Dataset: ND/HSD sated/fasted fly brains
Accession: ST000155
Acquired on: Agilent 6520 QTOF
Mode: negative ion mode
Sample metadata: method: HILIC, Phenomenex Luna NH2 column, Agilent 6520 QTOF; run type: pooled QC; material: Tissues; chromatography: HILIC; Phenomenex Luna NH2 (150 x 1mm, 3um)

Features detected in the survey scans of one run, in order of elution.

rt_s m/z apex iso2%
706 622.779 7.7e2 -
707 364.936 2.4e3 -
707 340.975 2.1e3 -
707 378.972 2.0e3 -
707 338.896 1.8e3 -
707 272.924 1.6e3 -
707 283.018 1.5e3 -
707 262.972 1.3e3 -
707 480.843 1.3e3 -
707 618.796 7.9e2 -
708 420.977 2.3e3 -
708 538.722 1.9e3 -
708 282.936 1.8e3 -
708 422.811 1.6e3 -
708 460.970 1.5e3 -
708 380.969 1.3e3 -
708 504.890 1.3e3 -
708 968.006 1.2e3 -
708 341.027 1.1e3 -
708 480.848 1.1e3 -
708 364.854 1.1e3 -
708 378.892 1.1e3 -
708 594.682 1.0e3 -
708 586.884 9.6e2 -
708 398.930 9.5e2 -
708 416.798 9.4e2 -
708 560.931 8.7e2 -
708 578.720 8.6e2 -
708 496.880 8.1e2 -
708 398.980 7.4e2 -
709 298.966 1.7e3 -
709 472.762 1.7e3 -
709 520.760 1.4e3 -
709 480.926 1.0e3 -
709 354.911 8.9e2 -
709 201.013 8.5e2 -
709 298.885 8.4e2 -
709 562.924 7.6e2 -
709 578.803 7.6e2 -
709 316.982 7.5e2 -
710 532.710 1.7e3 -
710 316.930 1.6e3 -
710 480.763 1.5e3 -
710 536.724 1.4e3 -
710 456.806 1.1e3 -
710 478.848 1.1e3 -
710 260.890 1.1e3 -
710 478.771 1.1e3 -
710 482.846 9.9e2 -
710 396.855 9.1e2 -
710 414.877 8.3e2 -
710 354.843 7.8e2 -
710 222.042 7.3e2 -
710 536.887 7.0e2 -
710 518.926 7.0e2 -
711 314.853 2.4e3 -
711 492.722 1.9e3 -
711 200.932 1.8e3 -
711 414.799 1.5e3 -
711 430.767 1.4e3 -
711 274.922 1.3e3 -
711 470.760 1.2e3 -
711 157.165 1.2e3 -
711 438.840 8.8e2 -
711 374.946 8.5e2 -
711 712.594 8.1e2 -
711 494.795 7.0e2 -
712 164.080 1.6e3 -
712 474.752 1.3e3 -
712 596.671 1.3e3 -
712 422.893 1.3e3 -
712 424.750 1.3e3 -
712 656.627 1.2e3 -
712 260.887 1.2e3 -
712 398.852 1.0e3 -
712 412.800 1.0e3 -
712 654.633 9.7e2 -
712 436.762 8.1e2 -
714 590.664 1.7e3 -
714 372.811 1.5e3 -
714 420.896 1.4e3 -
714 396.934 1.3e3 -
714 528.713 1.2e3 -
714 592.670 1.1e3 -
714 416.793 9.5e2 -
714 772.532 9.3e2 -
714 534.708 8.3e2 -
714 726.548 7.9e2 -
714 372.887 7.4e2 -
714 728.548 7.4e2 -
714 832.477 7.0e2 -
715 432.763 2.4e3 -
715 722.997 1.3e3 -
715 692.002 1.3e3 -
715 494.719 1.2e3 -
715 376.805 1.2e3 -
715 594.671 8.4e2 -
715 458.803 7.0e2 -
716 492.716 2.1e3 -
716 608.628 2.0e3 -
716 249.017 2.0e3 -
716 722.508 1.8e3 -
716 606.630 1.8e3 -
716 544.662 1.7e3 -
716 212.064 1.5e3 -
716 610.628 1.4e3 -
716 488.719 1.4e3 -
716 292.888 1.3e3 -
716 486.702 1.2e3 -
716 602.621 1.1e3 -
716 666.584 1.1e3 -
716 366.794 9.2e2 -
716 709.494 7.9e2 -
716 234.930 7.7e2 -
716 706.565 7.4e2 -
717 248.881 2.4e3 -
717 374.807 1.9e3 -
717 506.669 1.8e3 -
717 552.669 1.8e3 -
717 484.704 1.7e3 -
717 318.847 1.7e3 -
717 482.708 1.6e3 -
717 252.876 1.6e3 -
717 398.930 1.0e3 -
717 668.583 1.0e3 -
717 308.838 9.6e2 -
717 787.484 9.6e2 -
717 374.886 8.2e2 -
717 456.801 8.1e2 -
717 493.024 7.8e2 -
717 239.012 7.8e2 -
717 428.750 7.7e2 -
717 356.922 7.7e2 -
717 1086.213 7.6e2 -
718 314.935 2.1e3 -
718 96.960 1.4e3 -
718 422.755 1.0e3 -
718 1032.254 7.4e2 -
718 795.461 7.2e2 -
719 434.761 2.2e3 -
719 852.401 1.2e3 -
719 789.486 1.2e3 -
719 784.498 1.0e3 -
719 428.744 8.9e2 -
719 808.430 7.7e2 -
719 470.755 7.7e2 -
719 908.351 7.6e2 -
720 154.922 2.2e3 -
720 426.747 1.6e3 -
720 316.935 1.5e3 -
720 208.977 1.2e3 -
720 774.468 1.0e3 -
720 778.479 1.0e3 -
720 802.430 9.4e2 -
720 508.670 8.7e2 -
720 786.498 8.4e2 -
720 737.485 8.1e2 -
720 971.300 7.5e2 -
721 854.390 1.6e3 -
721 1024.262 8.1e2 -
722 388.753 2.0e3 -
722 212.882 1.9e3 -
722 710.500 1.8e3 -
722 910.342 1.3e3 108
722 1026.257 1.2e3 -
722 132.961 9.5e2 -
722 460.684 8.4e2 -
722 822.426 8.3e2 -
722 765.465 8.1e2 -
722 294.886 8.1e2 -
722 804.428 7.9e2 -
722 884.381 7.3e2 -
722 285.146 6.9e2 -
723 734.466 1.9e3 -
723 853.387 1.1e3 -
723 778.456 8.7e2 -
723 881.375 8.1e2 -
723 521.270 7.2e2 -
723 739.460 7.1e2 -
723 1000.269 7.0e2 85
724 736.486 2.4e3 -
724 556.634 1.8e3 -
724 734.491 1.8e3 -
724 382.761 1.6e3 -
724 972.293 1.5e3 -
724 789.465 1.5e3 -
724 1030.249 1.5e3 -
724 259.965 1.4e3 -
724 578.594 1.4e3 -
724 793.458 1.3e3 -
724 682.529 1.2e3 -
724 1032.246 1.1e3 -
724 914.340 1.0e3 -
724 516.643 1.0e3 -
724 856.392 9.2e2 -
724 825.405 8.5e2 -
724 814.411 8.5e2 -
724 210.972 8.1e2 -
724 823.421 7.5e2 -
724 390.754 7.0e2 -
725 968.301 1.4e3 -
726 738.461 1.9e3 -
726 787.469 1.2e3 -
726 340.936 1.2e3 -
726 332.748 9.1e2 -
727 680.501 2.2e3 -
727 970.298 1.8e3 -
727 856.377 1.0e3 -
727 974.292 9.9e2 -
727 647.528 9.7e2 -
727 850.388 9.3e2 -
727 882.359 9.1e2 -
727 222.936 8.4e2 -
728 674.508 2.2e3 -
728 624.540 1.4e3 -
728 212.018 1.2e3 -
728 380.910 9.4e2 -
728 292.846 8.9e2 -
729 791.457 1.3e3 -
729 650.526 1.2e3 -
729 649.526 1.1e3 -
729 390.707 1.1e3 -
729 765.445 9.8e2 -
729 141.124 9.8e2 -
729 823.400 8.8e2 -
729 711.472 8.3e2 -
729 911.339 8.1e2 -
729 1146.170 8.0e2 -
729 617.545 7.8e2 -
729 822.397 7.7e2 -
729 1088.202 7.2e2 -
730 800.413 1.9e3 -
730 852.380 1.9e3 95
730 329.923 1.6e3 -
730 802.413 1.3e3 -
730 682.498 1.2e3 -
730 679.504 9.8e2 -
730 210.929 9.0e2 -
730 626.536 8.9e2 -
731 790.427 2.4e3 -
731 1028.253 1.6e3 -
731 732.468 1.0e3 -
731 614.555 9.9e2 -
731 261.057 8.3e2 -
731 826.390 8.0e2 -
731 825.395 7.4e2 -
732 212.838 2.3e3 -
732 705.991 2.2e3 -
732 810.396 1.8e3 -
732 380.906 1.2e3 -
732 677.508 1.1e3 -
732 249.035 1.0e3 -
732 966.303 9.3e2 -
732 806.399 9.1e2 -
732 691.974 8.9e2 -
732 735.465 8.5e2 -
732 590.567 7.7e2 -
733 518.252 2.3e3 -
733 674.512 1.4e3 -
733 814.391 1.1e3 -
733 522.600 9.3e2 -
733 340.931 7.3e2 -
734 257.924 2.3e3 -
735 247.040 2.3e3 -
735 566.582 2.0e3 -
735 578.561 1.8e3 -
735 812.392 1.6e3 -
735 460.647 1.5e3 -
735 284.774 1.2e3 -
735 152.933 1.1e3 -
735 311.910 9.8e2 -
735 450.665 9.2e2 -
736 576.563 2.2e3 -
736 508.623 1.5e3 -
736 568.580 7.8e2 -
736 804.406 7.2e2 -
737 259.920 2.0e3 -
737 634.521 1.0e3 -
737 806.409 7.6e2 -
737 983.994 7.0e2 -
738 574.566 1.6e3 -
738 516.608 1.4e3 -
738 968.002 1.1e3 -
738 249.037 1.0e3 -
738 621.545 9.5e2 -
738 286.771 8.5e2 -
738 694.478 7.6e2 -
739 208.933 2.3e3 -
739 520.602 1.4e3 -
739 336.896 1.3e3 -
739 580.558 1.2e3 -
739 342.730 9.1e2 -
739 210.933 9.1e2 -
739 313.908 8.6e2 -
740 232.923 2.1e3 -
740 210.930 1.2e3 -
740 636.518 1.0e3 -
740 234.923 7.5e2 -
741 518.604 1.9e3 -
741 808.397 1.6e3 -
741 274.791 1.3e3 -
741 462.642 1.2e3 -
742 260.920 1.6e3 -
743 276.931 1.7e3 -
744 308.791 8.4e2 -
745 250.833 2.4e3 -
745 248.838 1.6e3 -
745 542.627 1.3e3 -
745 424.712 1.2e3 -
745 484.667 1.0e3 -
746 314.809 2.1e3 -
746 432.725 2.1e3 -
746 550.638 1.8e3 -
746 490.683 1.8e3 -
746 374.763 1.6e3 -
746 548.641 1.6e3 -
746 492.680 1.5e3 -
746 318.802 1.3e3 -
746 434.721 1.3e3 -
746 474.716 1.2e3 -
746 488.682 1.1e3 -
746 426.707 8.9e2 -
746 610.601 8.2e2 -
746 724.501 8.1e2 -
746 252.831 8.0e2 -
746 272.879 7.5e2 -
747 316.807 2.5e3 -
747 338.934 1.5e3 -
747 472.719 1.2e3 -
747 260.845 1.1e3 -
747 430.726 1.1e3 -
747 414.757 1.1e3 -
747 482.720 8.9e2 -
747 478.890 8.8e2 -
747 478.813 7.0e2 -
748 152.938 2.5e3 -
748 198.892 2.3e3 -
748 280.895 2.0e3 -
748 444.898 1.4e3 -
748 340.849 1.2e3 -
748 298.922 1.1e3 -
748 378.932 1.1e3 -
748 340.930 9.5e2 -
748 136.935 8.3e2 -
748 422.849 8.2e2 -
748 274.880 7.8e2 -
748 416.755 7.5e2 -
748 285.102 7.0e2 -
749 469.024 2.4e3 -
749 263.012 2.0e3 -
749 468.944 1.9e3 -
749 344.932 1.7e3 -
749 296.926 1.3e3 -
749 364.976 1.3e3 -
749 420.774 1.0e3 -
749 292.890 9.7e2 -
749 254.960 9.0e2 -
749 551.029 7.6e2 -
749 176.043 7.0e2 -
755 258.848 2.5e3 -
755 362.897 1.7e3 -
755 422.774 1.5e3 -
755 314.811 1.3e3 -
755 362.816 1.3e3 -
755 480.728 1.1e3 -
755 509.015 1.1e3 -
755 306.853 1.1e3 -
755 402.812 9.1e2 -
755 478.734 8.2e2 -
755 322.888 7.6e2 -
756 280.897 2.0e3 -
756 282.891 1.2e3 -
756 410.818 9.2e2 -
756 314.884 7.4e2 -
757 296.848 1.1e3 -
757 550.947 1.0e3 -
757 340.931 7.9e2 -
757 208.932 7.8e2 -
757 258.923 7.4e2 -
758 198.893 2.4e3 -
758 402.974 1.6e3 -
758 248.973 1.5e3 -
758 127.000 1.4e3 -
758 402.898 1.3e3 -
758 444.899 1.1e3 -
758 320.891 1.1e3 -
758 551.026 9.9e2 -
758 364.975 9.4e2 -
758 526.743 8.8e2 -
758 412.900 7.3e2 -
758 368.890 7.0e2 -
759 444.978 1.5e3 -
759 200.888 1.3e3 -
759 410.900 1.3e3 -
759 238.885 1.2e3 -
759 238.965 9.6e2 -
759 468.854 9.0e2 -
759 378.929 8.6e2 -
759 404.809 8.3e2 -
759 450.813 7.7e2 -
